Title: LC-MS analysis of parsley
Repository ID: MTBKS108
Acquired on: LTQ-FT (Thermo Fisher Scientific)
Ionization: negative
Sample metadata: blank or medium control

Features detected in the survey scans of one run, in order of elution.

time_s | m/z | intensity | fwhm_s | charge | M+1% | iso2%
3958 | 280.9828 | 4.7e3 | 11 | - | - | -
3981 | 280.9828 | 2.2e4 | 31 | 1 | 7 | -
3984 | 344.9789 | 1.2e4 | 31 | 1 | 9 | -
3984 | 275.1683 | 3.8e3 | 37 | - | - | -
3987 | 405.2677 | 3.4e3 | 125 | - | - | -
3992 | 285.1260 | 4.9e3 | 31 | 1 | 14 | -
4004 | 614.1628 | 2.9e3 | 42 | - | - | -
4004 | 690.9233 | 2.6e3 | 25 | - | - | -
4015 | 614.1495 | 2.7e3 | 11 | - | - | -
4066 | 405.2677 | 3.6e3 | 102 | - | - | -
4094 | 614.1697 | 2.7e3 | 25 | - | - | -
4103 | 405.2676 | 3.9e3 | 20 | - | - | -
4122 | 405.2677 | 3.6e3 | 71 | - | - | -
4128 | 690.9082 | 2.7e3 | 14 | - | - | -
4145 | 614.1891 | 2.7e3 | 45 | - | - | -
4165 | 435.2418 | 2.8e3 | 189 | - | - | -
4182 | 552.1378 | 3.6e3 | 344 | - | - | -
4213 | 550.1409 | 5.4e3 | 429 | - | - | -
4213 | 421.2625 | 3.6e3 | 192 | - | - | -
4216 | 614.1621 | 2.7e3 | 79 | - | - | -
4216 | 690.9292 | 2.7e3 | 36 | - | - | -
4230 | 614.1496 | 3.3e3 | 8 | - | - | -
4232 | 690.9387 | 2.8e3 | 20 | - | - | -
4235 | 289.1839 | 4.0e3 | 50 | - | - | -
4238 | 421.2625 | 3.9e3 | 93 | - | - | -
4241 | 405.2677 | 4.5e3 | 76 | - | - | -
4244 | 494.1235 | 3.5e3 | 464 | - | - | -
4258 | 590.9713 | 5.0e3 | 28 | - | - | -
4261 | 784.4476 | 3.6e3 | 270 | 1 | 59 | -
4261 | 690.9498 | 2.7e3 | 20 | - | - | -
4272 | 614.1760 | 2.7e3 | 25 | - | - | -
4297 | 614.1471 | 2.6e3 | 34 | - | - | -
4300 | 638.9527 | 5.8e3 | 62 | 1 | 17 | -
4311 | 690.9292 | 2.6e3 | 39 | - | - | -
4320 | 421.2624 | 3.9e3 | 17 | - | - | -
4334 | 421.2624 | 4.6e3 | 41 | - | - | -
4350 | 435.2418 | 3.1e3 | 133 | - | - | -
4353 | 252.0743 | 4.2e3 | 11 | - | - | -
4356 | 644.9594 | 8.0e3 | 118 | - | - | -
4358 | 252.0743 | 1.8e4 | 10 | 1 | 19 | -
4361 | 492.1265 | 9.2e3 | 35 | 1 | 20 | -
4364 | 490.1293 | 8.8e3 | 39 | - | - | -
4364 | 580.9636 | 3.4e3 | 110 | - | - | -
4364 | 932.3618 | 3.0e3 | 15 | - | - | -
4364 | 518.0929 | 2.9e3 | 16 | - | - | -
4369 | 628.0144 | 2.0e4 | 46 | 1 | 30 | 70
4369 | 1138.4373 | 6.5e3 | 15 | 1 | 73 | -
4371 | 297.0760 | 1.3e4 | 12 | - | - | -
4371 | 614.1430 | 1.2e4 | 14 | - | - | -
4371 | 690.9096 | 1.0e4 | 14 | - | - | -
4371 | 552.7294 | 8.6e3 | 10 | - | - | -
4371 | 1105.4377 | 6.8e3 | 19 | - | - | -
4371 | 789.6086 | 5.8e3 | 19 | - | - | -
4371 | 411.9123 | 5.5e3 | 17 | - | - | -
4371 | 502.4838 | 5.2e3 | 14 | - | - | -
4371 | 413.9097 | 3.8e3 | 23 | - | - | -
4371 | 425.1853 | 3.1e3 | 21 | - | - | -
4371 | 415.9068 | 2.9e3 | 16 | - | - | -
4371 | 520.9681 | 2.8e3 | 10 | - | - | -
4373 | 844.1158 | 2.3e4 | 37 | 1 | 52 | 10
4373 | 480.1739 | 4.4e3 | 14 | - | - | -
4373 | 407.2833 | 3.5e3 | 204 | - | - | -
4376 | 648.0710 | 5.9e3 | 20 | - | - | -
4376 | 368.4916 | 3.8e3 | 9 | - | - | -
4376 | 707.2341 | 3.7e3 | 49 | - | - | -
4376 | 345.4606 | 3.6e3 | 14 | - | - | -
4378 | 251.0681 | 4.8e4 | 6 | - | - | -
4378 | 1058.2244 | 7.4e3 | 24 | 1 | 95 | -
4378 | 345.4689 | 6.7e3 | 15 | - | - | -
4378 | 755.2272 | 6.0e3 | 22 | - | - | -
4378 | 448.2630 | 5.2e3 | 34 | - | - | -
4378 | 1107.4535 | 4.5e3 | 15 | - | - | -
4378 | 127.3306 | 3.7e3 | 22 | - | - | -
4380 | 690.9226 | 1.9e4 | 27 | - | - | -
4380 | 539.1262 | 1.7e4 | 39 | 1 | 41 | -
4380 | 789.6243 | 1.4e4 | 27 | - | - | -
4380 | 1105.4614 | 1.2e4 | 17 | - | - | -
4380 | 502.4908 | 9.5e3 | 27 | - | - | -
4380 | 520.7168 | 8.8e3 | 32 | - | - | -
4380 | 289.0447 | 8.6e3 | 20 | - | - | -
4380 | 345.4645 | 7.9e3 | 27 | - | - | -
4380 | 559.4557 | 7.8e3 | 32 | - | - | -
4380 | 519.5894 | 7.3e3 | 34 | 2 | 84 | -
4380 | 846.1112 | 7.3e3 | 22 | - | - | -
4380 | 368.4950 | 7.0e3 | 24 | - | - | -
4380 | 251.0751 | 6.8e3 | 39 | - | - | -
4380 | 561.6378 | 6.5e3 | 29 | - | - | -
4380 | 325.1426 | 5.8e3 | 30 | - | - | -
4380 | 290.9165 | 4.5e3 | 17 | - | - | -
4380 | 504.1407 | 3.9e3 | 17 | - | - | -
4380 | 251.0773 | 3.4e3 | 27 | - | - | -
4382 | 251.0711 | 2.5e6 | 22 | 1 | 10 | 1
4382 | 503.1495 | 1.1e6 | 24 | 1 | 30 | 4
4382 | 1060.2193 | 1.0e5 | 24 | 1 | 72 | 31
4382 | 854.1454 | 3.4e4 | 29 | - | - | -
4382 | 297.0768 | 2.0e4 | 29 | 1 | 24 | -
4382 | 289.0450 | 1.0e4 | 29 | - | - | -
4382 | 841.1357 | 8.2e3 | 29 | - | - | -
4382 | 480.4948 | 8.2e3 | 32 | - | - | -
4382 | 671.9705 | 8.1e3 | 27 | - | - | -
4382 | 751.7774 | 7.1e3 | 32 | - | - | -
4382 | 603.0746 | 7.0e3 | 20 | - | - | -
4382 | 325.1475 | 7.0e3 | 20 | - | - | -
4382 | 564.7218 | 6.8e3 | 29 | - | - | -
4382 | 425.1940 | 6.4e3 | 15 | - | - | -
4382 | 394.8210 | 5.9e3 | 25 | - | - | -
4382 | 520.3406 | 5.6e3 | 34 | - | - | -
4382 | 957.1403 | 4.6e3 | 29 | - | - | -
4382 | 450.7892 | 4.6e3 | 37 | - | - | -
4382 | 517.5969 | 4.5e3 | 32 | - | - | -
4382 | 527.0769 | 4.2e3 | 22 | - | - | -
4384 | 750.2106 | 2.0e4 | 34 | - | - | -
4384 | 516.9776 | 1.9e4 | 34 | - | - | -
4384 | 748.6504 | 1.6e4 | 29 | - | - | -
4384 | 481.1372 | 1.5e4 | 29 | - | - | -
4384 | 673.2273 | 1.5e4 | 32 | - | - | -
4384 | 518.8405 | 1.2e4 | 34 | - | - | -
4384 | 847.0735 | 1.1e4 | 37 | - | - | -
4384 | 839.1746 | 1.1e4 | 32 | - | - | -
4384 | 846.0780 | 1.1e4 | 32 | - | - | -
4384 | 549.1557 | 9.6e3 | 17 | - | - | -
4384 | 1354.0166 | 9.6e3 | 29 | - | - | -
4384 | 1348.9414 | 8.9e3 | 34 | - | - | -
4384 | 615.7953 | 8.2e3 | 32 | - | - | -
4384 | 644.0779 | 8.1e3 | 27 | - | - | -
4384 | 502.5009 | 7.9e3 | 22 | - | - | -
4384 | 560.7630 | 7.6e3 | 32 | - | - | -
4384 | 562.5154 | 6.8e3 | 32 | - | - | -
4384 | 480.1745 | 6.7e3 | 20 | - | - | -
4384 | 789.6546 | 6.6e3 | 15 | - | - | -
4384 | 1107.4336 | 6.5e3 | 22 | - | - | -
4384 | 840.1542 | 6.5e3 | 34 | - | - | -
4384 | 517.3492 | 6.3e3 | 37 | - | - | -
4384 | 745.5495 | 4.8e3 | 32 | - | - | -
4384 | 240.3289 | 4.2e3 | 24 | - | - | -
4384 | 844.0918 | 4.1e3 | 41 | - | - | -
4384 | 501.0154 | 3.5e3 | 20 | - | - | -
4384 | 502.5216 | 2.9e3 | 15 | - | - | -
4386 | 964.8359 | 2.5e4 | 32 | - | - | -
4386 | 843.1055 | 2.5e4 | 34 | - | - | -
4386 | 517.7211 | 2.4e4 | 34 | - | - | -
4386 | 962.2568 | 2.4e4 | 32 | - | - | -
4386 | 562.9553 | 2.3e4 | 32 | - | - | -
4386 | 519.2146 | 2.3e4 | 32 | 1 | 33 | -
4386 | 614.7437 | 2.2e4 | 29 | - | - | -
4386 | 967.4290 | 2.1e4 | 29 | - | - | -
4386 | 612.6512 | 2.0e4 | 29 | - | - | -
4386 | 614.1544 | 1.9e4 | 32 | - | - | -
4386 | 1120.6298 | 1.9e4 | 22 | - | - | -
4386 | 562.0762 | 1.8e4 | 32 | - | - | -
4386 | 677.0259 | 1.8e4 | 29 | - | - | -
4386 | 1124.1289 | 1.7e4 | 24 | - | - | -
4386 | 1122.3766 | 1.6e4 | 22 | - | - | -
4386 | 747.0966 | 1.6e4 | 34 | - | - | -
4386 | 561.2000 | 1.6e4 | 34 | - | - | -
4386 | 552.7400 | 1.6e4 | 27 | - | - | -
4386 | 1127.6503 | 1.6e4 | 20 | - | - | -
4386 | 560.3264 | 1.5e4 | 34 | - | - | -
4386 | 675.7550 | 1.4e4 | 29 | - | - | -
4386 | 252.0719 | 1.3e4 | 20 | - | - | -
4386 | 1125.8872 | 1.3e4 | 20 | - | - | -
4386 | 518.4668 | 1.2e4 | 34 | - | - | -
4386 | 563.8371 | 1.2e4 | 34 | - | - | -
4386 | 610.5728 | 1.2e4 | 29 | - | - | -
4386 | 483.0742 | 1.2e4 | 32 | - | - | -
4386 | 482.1037 | 1.0e4 | 32 | - | - | -
4386 | 1343.9070 | 9.7e3 | 29 | - | - | -
4386 | 483.7233 | 9.7e3 | 34 | - | - | -
4386 | 966.1312 | 9.4e3 | 32 | - | - | -
4386 | 845.0848 | 9.0e3 | 32 | - | - | -
4386 | 397.0014 | 8.8e3 | 27 | - | - | -
4386 | 450.5070 | 8.3e3 | 29 | - | - | -
4386 | 674.4888 | 8.1e3 | 34 | - | - | -
4386 | 1129.4196 | 7.8e3 | 24 | - | - | -
4386 | 481.7811 | 7.7e3 | 27 | - | - | -
4386 | 251.0660 | 7.6e3 | 20 | - | - | -
4386 | 552.7312 | 7.1e3 | 21 | - | - | -
4386 | 516.7302 | 6.4e3 | 24 | - | - | -
4386 | 480.8158 | 6.4e3 | 29 | - | - | -
4386 | 314.0666 | 6.1e3 | 27 | - | - | -
4386 | 368.5001 | 6.0e3 | 29 | - | - | -
4386 | 449.9440 | 5.7e3 | 29 | - | - | -
4386 | 449.3821 | 5.4e3 | 37 | - | - | -
4386 | 251.0650 | 5.3e3 | 29 | - | - | -
4386 | 451.0715 | 5.1e3 | 37 | - | - | -
4386 | 847.1164 | 5.0e3 | 39 | - | - | -
4386 | 503.1599 | 5.0e3 | 27 | 1 | 51 | -
4386 | 251.0638 | 4.9e3 | 15 | - | - | -
4386 | 394.8149 | 4.7e3 | 24 | - | - | -
4386 | 448.5423 | 4.7e3 | 29 | - | - | -
4386 | 251.2491 | 3.9e3 | 32 | - | - | -
4386 | 325.1379 | 3.5e3 | 30 | - | - | -
4386 | 1060.1776 | 3.1e3 | 20 | - | - | -
4388 | 253.0781 | 2.2e4 | 12 | - | - | -
4388 | 855.1488 | 1.9e4 | 24 | 1 | 36 | -
4388 | 959.6914 | 1.9e4 | 32 | - | - | -
4388 | 614.1703 | 1.7e4 | 21 | - | - | -
4388 | 552.7551 | 1.4e4 | 14 | - | - | -
4388 | 789.6412 | 1.1e4 | 16 | - | - | -
4388 | 479.8544 | 1.1e4 | 34 | - | - | -
